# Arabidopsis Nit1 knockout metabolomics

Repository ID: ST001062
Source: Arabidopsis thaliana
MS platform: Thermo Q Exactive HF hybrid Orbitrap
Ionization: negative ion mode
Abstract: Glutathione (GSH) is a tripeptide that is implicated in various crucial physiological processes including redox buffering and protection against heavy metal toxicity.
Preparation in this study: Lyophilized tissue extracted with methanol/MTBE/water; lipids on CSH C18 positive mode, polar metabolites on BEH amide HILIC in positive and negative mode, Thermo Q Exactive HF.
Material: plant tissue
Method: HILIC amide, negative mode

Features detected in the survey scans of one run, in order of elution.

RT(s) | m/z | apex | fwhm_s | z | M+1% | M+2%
341 | 418.100 | 3.8e5 | 2 | - | - | -
341 | 242.015 | 3.5e5 | 11 | - | - | -
341 | 407.110 | 3.4e5 | 2 | 1 | 20 | -
341 | 224.005 | 3.1e5 | 22 | - | - | -
341 | 355.104 | 2.8e5 | 2 | 1 | 13 | -
342 | 457.208 | 5.6e5 | 3 | 1 | 21 | -
342 | 411.203 | 4.2e5 | 3 | 1 | 27 | -
342 | 221.066 | 2.6e5 | 3 | - | - | -
342 | 306.962 | 1.7e6 | 2 | 1 | 7 | 11
342 | 473.203 | 3.3e5 | 4 | 1 | 31 | -
343 | 187.860 | 9.9e5 | 2 | - | - | -
343 | 214.880 | 6.4e5 | 3 | - | - | -
343 | 189.857 | 6.3e5 | 2 | - | - | -
343 | 162.838 | 3.8e5 | 2 | - | - | -
343 | 160.841 | 3.4e5 | 5 | - | - | -
343 | 274.112 | 2.6e5 | 2 | - | - | -
344 | 134.894 | 3.6e5 | 5 | - | - | -
344 | 422.009 | 3.1e5 | 3 | - | - | -
345 | 105.014 | 2.1e6 | 2 | - | - | -
345 | 100.932 | 8.7e5 | 9 | - | - | -
345 | 74.989 | 6.6e5 | 3 | - | - | -
345 | 95.951 | 6.6e5 | 3 | - | - | -
345 | 223.028 | 5.9e5 | 2 | - | - | -
345 | 105.262 | 5.5e5 | 3 | - | - | -
345 | 74.990 | 4.0e5 | 3 | - | - | -
345 | 430.767 | 3.8e5 | 5 | - | - | -
345 | 257.993 | 2.8e5 | 3 | - | - | -
345 | 424.038 | 2.0e6 | 3 | 1 | 16 | -
345 | 320.959 | 1.0e6 | 3 | - | - | -
345 | 194.927 | 8.7e5 | 3 | - | - | -
345 | 241.002 | 8.3e5 | 3 | - | - | -
345 | 518.013 | 8.1e5 | 3 | - | - | -
345 | 452.019 | 6.8e5 | 3 | - | - | -
345 | 105.510 | 5.8e5 | 3 | - | - | -
345 | 430.761 | 4.4e5 | 4 | - | - | -
345 | 95.949 | 4.2e5 | 3 | - | - | -
345 | 98.955 | 4.2e5 | 3 | - | - | -
345 | 409.722 | 4.2e5 | 3 | - | - | -
345 | 105.512 | 3.6e5 | 3 | - | - | -
345 | 105.264 | 3.2e5 | 3 | - | - | -
345 | 197.807 | 3.0e5 | 4 | - | - | -
345 | 195.810 | 3.0e5 | 4 | - | - | -
346 | 178.036 | 1.1e6 | 4 | - | - | -
346 | 207.051 | 2.9e5 | 4 | - | - | -
346 | 656.148 | 4.8e5 | 3 | 1 | 27 | -
347 | 593.152 | 6.9e5 | 3 | 1 | 37 | -
347 | 686.158 | 6.7e5 | 2 | 1 | 26 | -
347 | 175.060 | 4.3e5 | 7 | - | - | -
347 | 623.163 | 3.8e6 | 2 | 1 | 29 | 8
347 | 96.959 | 9.8e5 | 4 | - | - | -
347 | 135.011 | 3.4e5 | 3 | - | - | -
347 | 112.984 | 3.3e5 | 6 | - | - | -
347 | 833.520 | 2.0e6 | 3 | 1 | 50 | 16
347 | 195.029 | 4.4e5 | 4 | 1 | 10 | -
347 | 89.023 | 4.1e5 | 4 | - | - | -
347 | 237.025 | 3.8e5 | 9 | - | - | -
348 | 432.115 | 2.9e5 | 2 | 1 | 33 | -
349 | 831.505 | 2.3e6 | 2 | 1 | 50 | -
349 | 371.135 | 1.4e6 | 3 | 1 | 21 | -
349 | 133.050 | 1.1e6 | 10 | 1 | 7 | -
349 | 147.065 | 4.5e5 | 6 | - | - | -
349 | 203.013 | 3.1e5 | 2 | - | - | -
349 | 128.034 | 3.6e6 | 3 | - | - | -
349 | 431.120 | 2.5e6 | 3 | 1 | 16 | 4
349 | 385.114 | 1.9e6 | 3 | 1 | 20 | 4
349 | 487.125 | 1.5e6 | 2 | 1 | 30 | 5
349 | 101.023 | 5.7e5 | 6 | - | - | -
349 | 175.024 | 5.5e5 | 6 | 1 | 8 | -
349 | 448.110 | 5.4e5 | 2 | 1 | 19 | -
349 | 85.028 | 5.1e5 | 6 | - | - | -
349 | 256.020 | 4.9e5 | 10 | 1 | 12 | 12
349 | 242.052 | 4.6e5 | 9 | - | - | -
349 | 242.015 | 3.8e5 | 9 | - | - | -
349 | 221.118 | 3.3e5 | 2 | 1 | 14 | -
349 | 325.078 | 3.0e5 | 8 | 1 | 18 | -
349 | 161.045 | 2.9e5 | 13 | - | - | -
350 | 87.007 | 2.8e5 | 6 | - | - | -
350 | 129.018 | 2.3e6 | 9 | - | - | -
350 | 99.008 | 2.2e6 | 6 | 1 | 5 | -
350 | 498.162 | 1.8e6 | 3 | 1 | 28 | 6
350 | 544.168 | 1.7e6 | 3 | 1 | 27 | 7
350 | 185.031 | 1.1e6 | 9 | 1 | 8 | -
350 | 112.987 | 9.0e5 | 6 | 1 | 5 | -
350 | 145.013 | 7.4e5 | 10 | 1 | 9 | -
350 | 132.867 | 6.0e5 | 4 | - | - | -
350 | 272.089 | 4.6e5 | 3 | 1 | 14 | -
350 | 142.025 | 2.7e5 | 9 | - | - | -
351 | 173.008 | 3.2e6 | 13 | 1 | 8 | 1
351 | 223.024 | 2.1e6 | 9 | 1 | 11 | -
351 | 561.158 | 1.1e6 | 2 | 1 | 22 | -
351 | 111.008 | 1.1e6 | 8 | - | - | -
351 | 228.037 | 8.7e5 | 9 | 1 | 6 | -
351 | 286.057 | 8.4e5 | 3 | 1 | 13 | -
351 | 133.013 | 8.2e5 | 3 | 1 | 6 | -
351 | 89.023 | 6.9e5 | 3 | 1 | 3 | 2
351 | 310.093 | 5.0e5 | 3 | 1 | 18 | -
351 | 534.139 | 3.6e5 | 2 | - | - | -
351 | 347.026 | 3.5e5 | 6 | 1 | 16 | -
351 | 594.153 | 2.5e5 | 3 | - | - | -
351 | 365.124 | 7.8e5 | 7 | 1 | 21 | 3
351 | 71.013 | 6.4e5 | 7 | - | - | -
351 | 287.008 | 5.1e5 | 3 | - | - | -
351 | 535.146 | 3.0e5 | 4 | 1 | 28 | -
351 | 113.023 | 2.9e5 | 7 | - | - | -
351 | 241.899 | 2.6e5 | 4 | - | - | -
351 | 225.061 | 2.6e5 | 8 | - | - | -
352 | 197.066 | 2.2e6 | 5 | 1 | 7 | 2
352 | 179.055 | 8.9e5 | 9 | - | - | -
352 | 187.860 | 6.4e5 | 4 | - | - | -
352 | 214.880 | 5.6e5 | 3 | - | - | -
352 | 189.857 | 4.0e5 | 4 | - | - | -
352 | 633.098 | 3.7e5 | 2 | 1 | 31 | -
352 | 187.037 | 3.3e5 | 5 | - | - | -
352 | 492.104 | 2.9e5 | 3 | - | - | -
352 | 146.965 | 2.8e5 | 4 | - | - | -
352 | 94.980 | 7.0e5 | 2 | - | - | -
352 | 89.023 | 6.2e5 | 7 | - | - | -
352 | 134.864 | 4.0e5 | 9 | - | - | -
352 | 208.985 | 2.6e5 | 9 | - | - | -
353 | 197.056 | 3.8e5 | 3 | 1 | 10 | -
353 | 460.132 | 3.1e6 | 3 | 1 | 20 | 7
353 | 99.008 | 2.0e6 | 3 | - | - | -
353 | 374.059 | 1.4e6 | 3 | 1 | 15 | 11
353 | 85.028 | 4.1e5 | 3 | - | - | -
353 | 215.032 | 3.5e5 | 7 | - | - | -
354 | 191.019 | 2.1e6 | 13 | - | - | -
354 | 406.031 | 3.1e5 | 2 | - | - | -
355 | 656.148 | 6.2e5 | 3 | 1 | 34 | 10
355 | 121.028 | 8.7e5 | 2 | - | - | -
355 | 451.146 | 5.2e5 | 4 | 1 | 26 | -
355 | 533.167 | 4.3e5 | 2 | 1 | 23 | -
355 | 65.906 | 4.1e5 | 2 | - | - | -
355 | 376.035 | 3.7e5 | 2 | - | - | -
356 | 184.007 | 7.2e5 | 3 | - | - | -
356 | 140.016 | 3.8e5 | 2 | - | - | -
356 | 128.034 | 3.7e6 | 2 | - | - | -
356 | 237.040 | 3.0e5 | 4 | - | - | -
356 | 289.057 | 2.8e5 | 12 | - | - | -
356 | 402.068 | 2.7e5 | 3 | - | - | -
357 | 164.047 | 2.7e6 | 3 | 1 | 10 | -
357 | 208.037 | 2.6e6 | 3 | 1 | 14 | -
357 | 71.012 | 2.4e6 | 5 | - | - | -
357 | 84.769 | 2.2e6 | 5 | - | - | -
357 | 115.002 | 2.2e6 | 5 | - | - | -
357 | 121.028 | 2.0e6 | 2 | 1 | 11 | -
357 | 321.062 | 1.7e6 | 5 | 1 | 16 | -
357 | 193.013 | 8.6e5 | 4 | - | - | -
357 | 179.071 | 6.0e5 | 3 | - | - | -
357 | 163.039 | 5.6e5 | 3 | - | - | -
357 | 207.029 | 5.2e5 | 3 | - | - | -
357 | 519.100 | 5.0e5 | 5 | 1 | 21 | -
357 | 701.135 | 4.7e5 | 2 | - | - | -
357 | 717.109 | 4.1e5 | 2 | 1 | 27 | -
357 | 403.052 | 4.0e5 | 2 | - | - | -
357 | 75.463 | 3.9e5 | 3 | - | - | -
357 | 85.020 | 3.4e5 | 5 | - | - | -
357 | 120.995 | 3.3e5 | 6 | - | - | -
357 | 135.044 | 3.0e5 | 3 | - | - | -
357 | 68.006 | 2.8e5 | 3 | - | - | -
357 | 147.044 | 2.6e5 | 2 | - | - | -
357 | 84.768 | 3.2e6 | 5 | - | - | -
357 | 438.998 | 1.4e6 | 7 | - | - | -
357 | 75.462 | 1.1e6 | 4 | - | - | -
357 | 371.135 | 6.2e5 | 2 | - | - | -
357 | 85.019 | 5.4e5 | 5 | - | - | -
357 | 96.959 | 5.0e5 | 2 | - | - | -
357 | 337.150 | 4.6e5 | 3 | - | - | -
357 | 71.011 | 4.0e5 | 5 | - | - | -
357 | 75.573 | 3.3e5 | 4 | - | - | -
357 | 513.089 | 3.1e5 | 4 | - | - | -
357 | 169.788 | 3.1e5 | 3 | - | - | -
357 | 346.832 | 3.0e5 | 4 | - | - | -
357 | 119.049 | 2.6e5 | 3 | - | - | -
358 | 331.570 | 2.9e5 | 4 | - | - | -
358 | 346.828 | 2.7e5 | 5 | - | - | -
359 | 419.029 | 2.5e6 | 2 | 1 | 13 | -
359 | 338.954 | 1.2e6 | 4 | 1 | 14 | -
359 | 817.145 | 8.4e5 | 2 | - | - | -
359 | 339.091 | 1.6e6 | 6 | - | - | -
359 | 119.266 | 8.9e5 | 3 | - | - | -
359 | 557.021 | 8.8e5 | 2 | - | - | -
359 | 98.955 | 8.0e5 | 4 | - | - | -
359 | 259.013 | 6.8e5 | 3 | - | - | -
359 | 563.102 | 4.8e5 | 4 | - | - | -
359 | 119.269 | 4.8e5 | 3 | - | - | -
359 | 196.923 | 4.1e5 | 3 | - | - | -
359 | 315.011 | 3.8e5 | 2 | - | - | -
359 | 283.086 | 3.7e5 | 6 | - | - | -
359 | 340.795 | 3.5e5 | 4 | - | - | -
359 | 337.362 | 3.4e5 | 6 | - | - | -
359 | 310.093 | 2.6e5 | 2 | - | - | -
360 | 241.002 | 1.5e6 | 4 | - | - | -
360 | 226.862 | 1.2e6 | 2 | - | - | -
360 | 379.942 | 6.5e5 | 3 | - | - | -
360 | 91.002 | 2.3e6 | 6 | - | - | -
360 | 144.908 | 9.3e5 | 2 | - | - | -
360 | 440.000 | 3.4e5 | 6 | - | - | -
360 | 258.062 | 3.3e5 | 3 | - | - | -
361 | 527.011 | 2.2e6 | 3 | 1 | 17 | 11
361 | 111.763 | 1.7e6 | 3 | - | - | -
